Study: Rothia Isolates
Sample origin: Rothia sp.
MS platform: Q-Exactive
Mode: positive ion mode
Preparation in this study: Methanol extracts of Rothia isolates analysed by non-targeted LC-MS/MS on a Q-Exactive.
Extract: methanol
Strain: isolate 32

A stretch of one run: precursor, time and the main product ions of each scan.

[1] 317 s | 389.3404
strong (>30%): 389.341 149.023
medium (5-30%): 184.889 252.876 167.036 87.045 95.087
weak (<5%): 188.094 83.087 167.023 109.102 185.891 123.118 155.073

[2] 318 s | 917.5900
strong (>30%): 917.580 859.537
medium (5-30%): 860.557
weak (<5%): 409.462 211.178 325.059 112.063

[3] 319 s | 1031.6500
strong (>30%): 1031.649 312.141 411.211
medium (5-30%): 511.274 145.051 610.344 355.250 313.148 127.041 294.137 571.377 97.030 412.219 240.124

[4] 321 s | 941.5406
strong (>30%): 873.553 874.556
medium (5-30%): 875.560 631.341
weak (<5%): 735.227 885.565 895.549

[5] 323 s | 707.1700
strong (>30%): 707.169
medium (5-30%): 91.059
weak (<5%): 184.075 361.034 357.075 532.094 149.046 122.876 87.046 180.805 89.061 206.259

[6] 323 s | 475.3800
strong (>30%): 475.379
medium (5-30%): 347.177 291.120 403.244 429.378 235.054
weak (<5%): 87.045 109.103 95.087 97.103 459.305 89.061 292.849 81.071

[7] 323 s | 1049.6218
strong (>30%): 1049.622
weak (<5%): 733.363 365.104 887.559 347.094 144.104 734.381 725.532 888.582

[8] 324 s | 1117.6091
strong (>30%): 1049.624 1050.620
medium (5-30%): 267.045 807.393 1071.619 1051.652 847.405 1072.619 287.200
weak (<5%): 808.413 583.195 1041.137 491.260 113.122

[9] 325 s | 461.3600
strong (>30%): 461.360
medium (5-30%): 415.363 90.978
weak (<5%): 95.087 416.364 417.342 158.965 272.152 223.065 109.103 121.102 81.071 104.874 111.118

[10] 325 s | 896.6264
strong (>30%): 313.274
medium (5-30%): 97.030 95.087 369.269 127.040 81.071 314.280 109.102 97.103 387.278 299.262 198.071 125.133 109.030

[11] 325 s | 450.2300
strong (>30%): 155.070 433.206
medium (5-30%): 434.209 173.081 217.110 111.046 389.188 81.071
weak (<5%): 89.061 83.050 156.075 109.102 83.087 95.086

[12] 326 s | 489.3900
strong (>30%): 489.393
medium (5-30%): 443.387 445.374
weak (<5%): 95.086 444.398 89.061 91.923 415.052 90.978 81.071 119.085

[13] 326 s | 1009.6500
strong (>30%): 873.554 299.258 874.554 369.262
medium (5-30%): 127.041 109.030 97.030 85.030 81.035 95.087 875.573 145.050 97.102 183.067

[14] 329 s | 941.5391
strong (>30%): 873.553 874.556
medium (5-30%): 875.557
weak (<5%): 645.357

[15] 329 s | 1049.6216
strong (>30%): 1049.622
weak (<5%): 91.929 339.315 803.885 390.023 880.923 261.790 114.926 235.190

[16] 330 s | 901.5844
strong (>30%): 901.584
weak (<5%): 301.093 739.550 329.089 596.846 93.093

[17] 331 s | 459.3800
strong (>30%): 459.381
medium (5-30%): 415.362
weak (<5%): 95.087 81.071 347.180 291.117 89.061 87.045 83.087 110.075 109.103

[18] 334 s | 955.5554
strong (>30%): 887.569 888.573
medium (5-30%): 889.564 645.344
weak (<5%): 909.566 104.993

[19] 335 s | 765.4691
strong (>30%): 765.470
medium (5-30%): 735.460 736.476
weak (<5%): 521.406 319.097 364.130 513.272 455.691 138.885 81.882

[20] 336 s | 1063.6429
strong (>30%): 1063.640
weak (<5%): 967.795 841.974 206.932 310.275 112.872

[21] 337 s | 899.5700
strong (>30%): 899.569
weak (<5%): 644.136 97.102 581.307 235.972 130.822 289.956 88.067

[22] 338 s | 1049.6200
strong (>30%): 1049.625
medium (5-30%): 887.569 208.797 173.157

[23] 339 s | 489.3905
strong (>30%): 489.391
medium (5-30%): 443.393
weak (<5%): 445.373 148.983 133.087 95.087 281.878 289.354 346.226 81.071

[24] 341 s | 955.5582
strong (>30%): 887.568 888.573
medium (5-30%): 889.591
weak (<5%): 645.356 795.460 910.564 287.197 646.354 142.897

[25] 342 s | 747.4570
strong (>30%): 747.459
medium (5-30%): 184.075
weak (<5%): 262.217 718.445 88.882 196.231

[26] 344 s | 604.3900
strong (>30%): 177.127 263.164 207.102 87.045
medium (5-30%): 121.066 178.133 163.077 219.141
weak (<5%): 264.170 396.120 208.107 152.916

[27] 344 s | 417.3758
strong (>30%): 417.376
medium (5-30%): 87.045 202.110 83.087
weak (<5%): 149.025 81.071 109.103 81.099 95.087

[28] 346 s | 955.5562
strong (>30%): 887.569 888.573
medium (5-30%): 889.577 645.346
weak (<5%): 909.572 910.568 104.994

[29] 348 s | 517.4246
strong (>30%): 517.423
medium (5-30%): 471.424
weak (<5%): 473.406 406.977 95.087 83.087 421.402 188.153 140.066 89.945

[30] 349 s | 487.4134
strong (>30%): 487.415
medium (5-30%): 443.395
weak (<5%): 248.140 472.785 347.980 89.061 95.087 150.992

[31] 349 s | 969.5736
strong (>30%): 901.584 902.587
medium (5-30%): 903.589 645.359 923.588

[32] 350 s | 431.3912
strong (>30%): 431.390
medium (5-30%): 155.071 90.977
weak (<5%): 95.086 101.061 387.328 216.123 81.071 87.045 226.954 135.117 327.384 332.773 89.880

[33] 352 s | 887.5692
strong (>30%): 887.569
weak (<5%): 725.532 726.529

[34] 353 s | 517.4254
strong (>30%): 517.424
medium (5-30%): 471.422
weak (<5%): 472.424 95.087 97.102 109.102 184.192 158.097 512.850 264.243 80.898 347.266 161.996

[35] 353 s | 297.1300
strong (>30%): 297.131 162.998
medium (5-30%): 87.045 90.978 279.236 173.102 135.004
weak (<5%): 81.071 172.098 95.087 109.102 251.129 121.103 267.211

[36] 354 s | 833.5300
strong (>30%): 833.530
medium (5-30%): 589.469 590.473 91.058 172.098
weak (<5%): 564.370 267.068 355.073

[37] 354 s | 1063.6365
strong (>30%): 1063.636
weak (<5%): 901.600 592.682 365.111 209.078 324.210 147.082 91.924 353.998

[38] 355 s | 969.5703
strong (>30%): 901.585 902.588
medium (5-30%): 903.589
weak (<5%): 923.585 645.359 287.199

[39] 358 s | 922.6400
strong (>30%): 369.264 387.273 145.049 97.030 109.030 127.040
medium (5-30%): 97.102 95.087 85.030 109.102 83.087 81.035 81.071 111.118

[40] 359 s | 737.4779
strong (>30%): 737.474
weak (<5%): 320.277 421.312 636.779 269.048 716.680 273.284 149.006 234.159

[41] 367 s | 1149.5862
strong (>30%): 1149.594
weak (<5%): 91.059 536.110 461.199 649.611 814.369 1013.923 922.303 784.866 134.937 285.013 655.653 662.195

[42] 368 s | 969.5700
strong (>30%): 901.585 902.588
medium (5-30%): 903.590 645.358
weak (<5%): 104.993 646.363 923.568

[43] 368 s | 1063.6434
strong (>30%): 1063.638
medium (5-30%): 901.603
weak (<5%): 680.147 530.188 635.369 184.981 400.677 89.899

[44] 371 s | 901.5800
strong (>30%): 901.585
weak (<5%): 739.529 740.553 571.318

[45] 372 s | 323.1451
strong (>30%): 323.146
medium (5-30%): 251.125
weak (<5%): 90.978 172.099 186.115 255.060 252.131 87.045 95.087 97.102 101.061 121.103 81.071 155.072

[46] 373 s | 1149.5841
strong (>30%): 1149.593
medium (5-30%): 915.616 144.103 91.058 1064.394 538.427 618.209 108.087
weak (<5%): 245.278 91.939 86.949

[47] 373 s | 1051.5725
strong (>30%): 915.600 916.603
medium (5-30%): 917.608

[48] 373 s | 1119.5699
strong (>30%): 915.602 916.601
medium (5-30%): 90.978 937.593 158.965 111.115 226.955 788.247 645.354 938.600 609.736 244.076
weak (<5%): 172.971 175.052

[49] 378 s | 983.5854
strong (>30%): 915.600 916.603
medium (5-30%): 917.607 645.344
weak (<5%): 937.578 104.994 667.338 938.601

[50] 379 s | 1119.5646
strong (>30%): 915.601 916.602
medium (5-30%): 90.978 158.966 645.355 226.953 937.597 917.617 938.593
weak (<5%): 443.118 646.353 287.197 104.994 458.210

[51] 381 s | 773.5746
strong (>30%): 171.076 256.263 409.305
medium (5-30%): 160.043 114.037 122.027 313.279 358.240 427.254 312.241 326.269 115.021 95.087 441.275

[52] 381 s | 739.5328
strong (>30%): 739.532
weak (<5%): 257.979 480.455 577.301 434.139 145.052

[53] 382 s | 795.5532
strong (>30%): 795.551
medium (5-30%): 694.505 411.261 726.536 695.522 676.500 727.535
weak (<5%): 142.049 412.261 456.281 449.304 431.290 439.253 505.529

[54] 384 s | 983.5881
strong (>30%): 915.600 916.603
medium (5-30%): 917.604
weak (<5%): 645.356 937.592 938.608

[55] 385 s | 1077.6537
strong (>30%): 1077.653
medium (5-30%): 916.629
weak (<5%): 917.594 427.262 369.070 852.632 659.938 128.998 248.167

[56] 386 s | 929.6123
strong (>30%): 929.616
weak (<5%): 90.978 154.022 142.815 234.749 312.730

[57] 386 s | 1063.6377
strong (>30%): 1063.636
medium (5-30%): 929.635
weak (<5%): 910.463 408.036 226.955 138.881 119.126

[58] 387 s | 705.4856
strong (>30%): 705.482
medium (5-30%): 298.976 162.999 226.953 90.978
weak (<5%): 622.193 109.103 98.984 89.060

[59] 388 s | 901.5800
strong (>30%): 901.585
weak (<5%): 226.954 91.929 179.038 98.992

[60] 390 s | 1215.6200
strong (>30%): 1147.637 1148.630
medium (5-30%): 433.196 234.073 1149.659 604.295 294.134 421.199 434.199 788.634 393.208 615.458 352.291
